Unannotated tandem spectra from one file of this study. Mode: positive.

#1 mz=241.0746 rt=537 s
x 56.965; RelativeIntensity 52
x 153.022; RelativeIntensity 108
x 165.022; RelativeIntensity 35
x 171.033; RelativeIntensity 241
x 183.033; RelativeIntensity 76
x 183.912; RelativeIntensity 38
x 189.044; RelativeIntensity 108
x 191.039; RelativeIntensity 23
x 197.048; RelativeIntensity 39
x 201.043; RelativeIntensity 27
x 209.048; RelativeIntensity 236
x 227.059; RelativeIntensity 999
x 229.001; RelativeIntensity 38
x 241.077; RelativeIntensity 54

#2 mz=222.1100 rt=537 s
x 207.031; RelativeIntensity 999

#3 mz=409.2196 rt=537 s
x 80.948; RelativeIntensity 45
x 391.208; RelativeIntensity 42
x 406.196; RelativeIntensity 48
x 409.220; RelativeIntensity 999

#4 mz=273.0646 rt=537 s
x 84.960; RelativeIntensity 21
x 153.022; RelativeIntensity 50
x 171.033; RelativeIntensity 105
x 185.012; RelativeIntensity 50
x 189.045; RelativeIntensity 28
x 202.912; RelativeIntensity 68
x 209.049; RelativeIntensity 206
x 223.025; RelativeIntensity 44
x 227.059; RelativeIntensity 705
x 230.906; RelativeIntensity 29
x 241.030; RelativeIntensity 105
x 245.011; RelativeIntensity 22
x 245.069; RelativeIntensity 999
x 258.905; RelativeIntensity 96
x 259.045; RelativeIntensity 564
x 263.080; RelativeIntensity 277

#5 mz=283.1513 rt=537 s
x 56.964; RelativeIntensity 44
x 82.065; RelativeIntensity 56
x 84.081; RelativeIntensity 106
x 84.960; RelativeIntensity 134
x 159.014; RelativeIntensity 54
x 198.083; RelativeIntensity 52
x 205.002; RelativeIntensity 50
x 206.979; RelativeIntensity 66
x 212.096; RelativeIntensity 95
x 213.102; RelativeIntensity 119
x 219.187; RelativeIntensity 41
x 223.014; RelativeIntensity 277
x 224.992; RelativeIntensity 81
x 226.075; RelativeIntensity 148
x 227.119; RelativeIntensity 81
x 232.931; RelativeIntensity 48
x 237.195; RelativeIntensity 90
x 240.089; RelativeIntensity 119
x 241.024; RelativeIntensity 142
x 241.096; RelativeIntensity 999
x 241.148; RelativeIntensity 61
x 251.011; RelativeIntensity 246
x 252.930; RelativeIntensity 81
x 255.059; RelativeIntensity 59
x 255.113; RelativeIntensity 238
x 255.884; RelativeIntensity 66
x 256.886; RelativeIntensity 43
x 268.971; RelativeIntensity 46
x 269.037; RelativeIntensity 148
x 269.894; RelativeIntensity 79

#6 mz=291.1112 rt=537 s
x 83.086; RelativeIntensity 40
x 126.091; RelativeIntensity 109
x 166.086; RelativeIntensity 40
x 171.034; RelativeIntensity 32
x 209.049; RelativeIntensity 128
x 227.059; RelativeIntensity 404
x 245.070; RelativeIntensity 999
x 259.087; RelativeIntensity 49
x 263.080; RelativeIntensity 363

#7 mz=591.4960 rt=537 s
x 65.718; RelativeIntensity 32
x 70.115; RelativeIntensity 23
x 109.353; RelativeIntensity 20
x 302.559; RelativeIntensity 24
x 591.497; RelativeIntensity 999
